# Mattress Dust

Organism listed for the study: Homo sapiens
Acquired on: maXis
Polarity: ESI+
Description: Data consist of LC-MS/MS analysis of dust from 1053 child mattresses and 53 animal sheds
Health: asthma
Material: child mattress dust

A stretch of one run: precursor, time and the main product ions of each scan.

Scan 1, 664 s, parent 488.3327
BEGIN PEAKS
mass=488.331, height=100
mass=333.183, height=10
mass=133.085, height=9
mass=377.215, height=8
mass=421.239, height=7
END PEAKS

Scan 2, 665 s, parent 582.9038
BEGIN PEAKS
mass=582.405, height=100
mass=582.906, height=45
mass=583.401, height=25
END PEAKS

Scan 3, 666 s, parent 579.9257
BEGIN PEAKS
mass=173.154, height=100
mass=115.110, height=76
mass=231.193, height=45
mass=429.289, height=44
mass=371.237, height=42
mass=117.089, height=40
END PEAKS

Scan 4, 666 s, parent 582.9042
BEGIN PEAKS
mass=582.903, height=100
mass=173.156, height=4
mass=311.213, height=3
mass=371.236, height=3
END PEAKS

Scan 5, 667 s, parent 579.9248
BEGIN PEAKS
mass=173.154, height=100
mass=117.090, height=37
mass=115.110, height=36
mass=429.283, height=24
mass=387.268, height=24
mass=311.220, height=23
mass=174.155, height=22
mass=231.195, height=20
mass=233.181, height=17
mass=369.261, height=17
mass=175.135, height=16
mass=563.374, height=15
mass=189.148, height=14
mass=371.242, height=13
mass=312.222, height=12
mass=313.203, height=12
mass=487.326, height=12
END PEAKS

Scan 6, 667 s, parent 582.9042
BEGIN PEAKS
mass=582.904, height=100
mass=173.155, height=5
mass=115.111, height=3
mass=371.240, height=2
mass=174.156, height=2
mass=231.195, height=2
END PEAKS

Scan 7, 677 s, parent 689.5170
BEGIN PEAKS
mass=689.517, height=100
mass=687.500, height=2
END PEAKS

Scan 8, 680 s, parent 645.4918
BEGIN PEAKS
mass=645.492, height=100
mass=643.477, height=6
END PEAKS

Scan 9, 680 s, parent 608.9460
BEGIN PEAKS
mass=173.153, height=100
mass=115.110, height=46
mass=371.234, height=36
mass=369.263, height=27
mass=372.241, height=20
mass=117.087, height=20
END PEAKS

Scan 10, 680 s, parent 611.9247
BEGIN PEAKS
mass=611.924, height=100
mass=173.154, height=6
mass=371.244, height=3
END PEAKS

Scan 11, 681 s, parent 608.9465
BEGIN PEAKS
mass=173.154, height=100
mass=117.091, height=33
mass=429.284, height=28
mass=115.108, height=23
mass=311.217, height=22
mass=231.191, height=22
mass=487.329, height=19
mass=185.131, height=18
mass=214.157, height=17
mass=371.237, height=17
mass=387.271, height=17
mass=289.237, height=15
mass=445.316, height=14
mass=427.299, height=14
mass=233.177, height=13
mass=313.203, height=13
mass=174.158, height=12
mass=503.361, height=11
mass=543.384, height=11
END PEAKS

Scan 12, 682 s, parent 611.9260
BEGIN PEAKS
mass=611.926, height=100
mass=173.153, height=5
mass=369.259, height=3
mass=371.240, height=2
mass=115.111, height=2
mass=429.292, height=2
mass=487.334, height=2
mass=387.272, height=2
mass=231.196, height=2
mass=543.386, height=1
END PEAKS

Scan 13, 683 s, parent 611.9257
BEGIN PEAKS
mass=611.926, height=100
mass=173.153, height=4
mass=115.111, height=2
mass=174.158, height=1
mass=371.244, height=1
mass=311.216, height=1
mass=485.341, height=1
mass=117.088, height=1
mass=231.196, height=1
mass=427.302, height=1
mass=369.265, height=1
mass=487.338, height=1
mass=370.273, height=1
mass=387.269, height=1
mass=185.131, height=1
END PEAKS

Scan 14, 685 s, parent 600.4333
BEGIN PEAKS
mass=173.152, height=100
mass=115.110, height=52
mass=311.216, height=36
mass=117.090, height=32
mass=371.242, height=30
mass=429.286, height=29
mass=233.175, height=29
mass=175.134, height=24
mass=231.194, height=22
mass=369.264, height=21
mass=485.366, height=21
mass=561.403, height=20
mass=174.152, height=20
mass=185.133, height=19
mass=313.195, height=19
mass=446.315, height=18
mass=487.320, height=17
mass=387.269, height=16
mass=159.137, height=15
mass=445.314, height=15
END PEAKS

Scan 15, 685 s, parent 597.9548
BEGIN PEAKS
mass=173.153, height=100
mass=227.201, height=49
mass=117.091, height=41
mass=175.130, height=34
mass=115.110, height=28
mass=369.258, height=27
mass=503.347, height=26
mass=133.084, height=26
mass=311.218, height=25
mass=228.203, height=24
mass=371.239, height=20
mass=233.173, height=19
END PEAKS

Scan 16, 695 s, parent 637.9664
BEGIN PEAKS
mass=173.153, height=100
mass=115.112, height=39
mass=231.193, height=29
mass=621.420, height=26
mass=117.089, height=25
mass=174.155, height=21
mass=369.260, height=20
mass=429.286, height=19
mass=175.136, height=17
mass=427.302, height=16
mass=311.212, height=15
mass=289.231, height=15
mass=371.242, height=15
mass=487.322, height=15
END PEAKS

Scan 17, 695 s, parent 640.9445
BEGIN PEAKS
mass=640.944, height=100
mass=173.151, height=6
mass=485.347, height=3
mass=311.219, height=3
mass=115.112, height=3
mass=371.238, height=3
mass=117.092, height=2
mass=313.196, height=2
END PEAKS

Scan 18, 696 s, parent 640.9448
BEGIN PEAKS
mass=640.944, height=100
mass=173.154, height=9
mass=115.108, height=2
mass=283.264, height=2
mass=311.214, height=2
mass=174.154, height=2
mass=231.190, height=2
mass=445.311, height=2
mass=543.386, height=2
mass=369.266, height=1
mass=185.132, height=1
mass=117.090, height=1
mass=429.281, height=1
mass=329.228, height=1
mass=284.267, height=1
mass=255.160, height=1
mass=427.299, height=1
mass=387.272, height=1
mass=371.242, height=1
END PEAKS

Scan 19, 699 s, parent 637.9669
BEGIN PEAKS
mass=173.152, height=100
mass=115.110, height=30
mass=117.090, height=25
mass=231.196, height=24
mass=175.131, height=15
mass=185.131, height=15
mass=427.298, height=14
mass=311.219, height=13
mass=371.238, height=12
mass=233.175, height=12
mass=389.252, height=10
mass=485.348, height=10
mass=445.314, height=10
mass=214.154, height=10
mass=429.282, height=10
mass=369.260, height=9
mass=601.422, height=9
mass=621.416, height=8
mass=543.385, height=8
mass=387.273, height=8
mass=174.154, height=8
mass=312.221, height=7
mass=563.368, height=7
mass=116.116, height=7
mass=291.221, height=6
END PEAKS

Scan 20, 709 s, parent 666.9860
BEGIN PEAKS
mass=173.152, height=100
END PEAKS

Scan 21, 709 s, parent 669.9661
BEGIN PEAKS
mass=669.966, height=100
mass=173.153, height=18
mass=115.111, height=5
END PEAKS

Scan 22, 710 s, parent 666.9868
BEGIN PEAKS
mass=173.152, height=100
mass=115.110, height=34
mass=369.256, height=30
mass=117.090, height=29
mass=174.156, height=25
mass=231.194, height=22
mass=429.285, height=19
mass=371.236, height=16
mass=283.262, height=15
mass=445.319, height=14
mass=309.276, height=13
mass=116.115, height=13
mass=185.133, height=12
mass=289.238, height=12
mass=601.434, height=12
mass=175.130, height=11
mass=564.379, height=11
END PEAKS

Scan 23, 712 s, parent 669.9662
BEGIN PEAKS
mass=669.966, height=100
mass=173.151, height=8
mass=371.243, height=2
mass=231.192, height=2
mass=115.112, height=2
mass=174.156, height=2
mass=369.257, height=1
mass=429.289, height=1
mass=503.358, height=1
mass=214.157, height=1
mass=619.445, height=1
mass=621.414, height=1
mass=185.132, height=1
mass=372.238, height=1
mass=427.297, height=1
mass=543.388, height=1
mass=488.334, height=1
mass=116.112, height=1
END PEAKS

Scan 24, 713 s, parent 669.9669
BEGIN PEAKS
mass=669.966, height=100
mass=173.153, height=7
mass=115.111, height=2
mass=371.237, height=2
mass=185.135, height=2
mass=445.310, height=2
mass=117.089, height=1
mass=369.265, height=1
mass=231.196, height=1
mass=429.282, height=1
mass=485.339, height=1
mass=563.380, height=1
mass=311.218, height=1
mass=174.157, height=1
mass=621.418, height=1
END PEAKS

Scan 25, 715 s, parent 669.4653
BEGIN PEAKS
mass=669.466, height=100
mass=173.153, height=5
mass=231.195, height=2
mass=369.260, height=2
mass=174.155, height=1
mass=115.111, height=1
mass=371.240, height=1
mass=311.215, height=1
mass=387.276, height=1
mass=429.282, height=1
mass=214.158, height=1
mass=445.314, height=1
mass=117.090, height=1
mass=601.440, height=1
mass=185.134, height=1
mass=485.338, height=1
mass=243.172, height=1
mass=427.302, height=1
mass=563.379, height=1
mass=487.328, height=1
mass=621.422, height=1
END PEAKS

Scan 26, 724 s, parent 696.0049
BEGIN PEAKS
mass=173.152, height=100
mass=115.110, height=37
mass=117.088, height=34
mass=231.195, height=28
END PEAKS

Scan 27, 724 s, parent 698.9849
BEGIN PEAKS
mass=698.985, height=100
mass=173.153, height=10
mass=289.246, height=6
mass=369.259, height=5
END PEAKS

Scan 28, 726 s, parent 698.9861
BEGIN PEAKS
mass=698.986, height=100
mass=173.153, height=10
mass=429.281, height=4
mass=231.193, height=4
mass=115.107, height=3
mass=175.126, height=3
mass=185.133, height=3
mass=311.224, height=2
END PEAKS

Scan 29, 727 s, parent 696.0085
BEGIN PEAKS
mass=173.152, height=100
mass=115.111, height=38
mass=231.196, height=29
mass=117.089, height=22
mass=175.131, height=22
mass=185.133, height=18
mass=371.238, height=17
mass=214.155, height=13
mass=429.287, height=12
mass=174.157, height=12
mass=347.277, height=11
mass=243.175, height=11
mass=427.302, height=9
mass=289.241, height=8
mass=311.219, height=8
mass=159.139, height=8
mass=233.173, height=8
mass=232.200, height=8
mass=255.162, height=8
mass=369.261, height=8
mass=445.307, height=7
mass=659.465, height=7
mass=387.265, height=7
mass=487.323, height=6
END PEAKS

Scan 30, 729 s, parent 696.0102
BEGIN PEAKS
mass=173.154, height=100
mass=115.111, height=27
mass=231.196, height=26
mass=117.089, height=20
mass=429.281, height=14
mass=214.158, height=13
mass=485.351, height=13
mass=371.242, height=12
mass=175.131, height=12
mass=289.236, height=11
mass=185.135, height=11
mass=369.264, height=10
mass=233.175, height=8
mass=387.272, height=8
mass=232.198, height=7
mass=243.175, height=7
mass=174.158, height=7
mass=487.325, height=6
mass=347.286, height=6
mass=445.312, height=6
mass=679.465, height=6
mass=443.291, height=6
mass=313.197, height=5
mass=116.114, height=5
mass=678.487, height=5
mass=545.379, height=5
mass=559.383, height=4
mass=290.239, height=4
END PEAKS
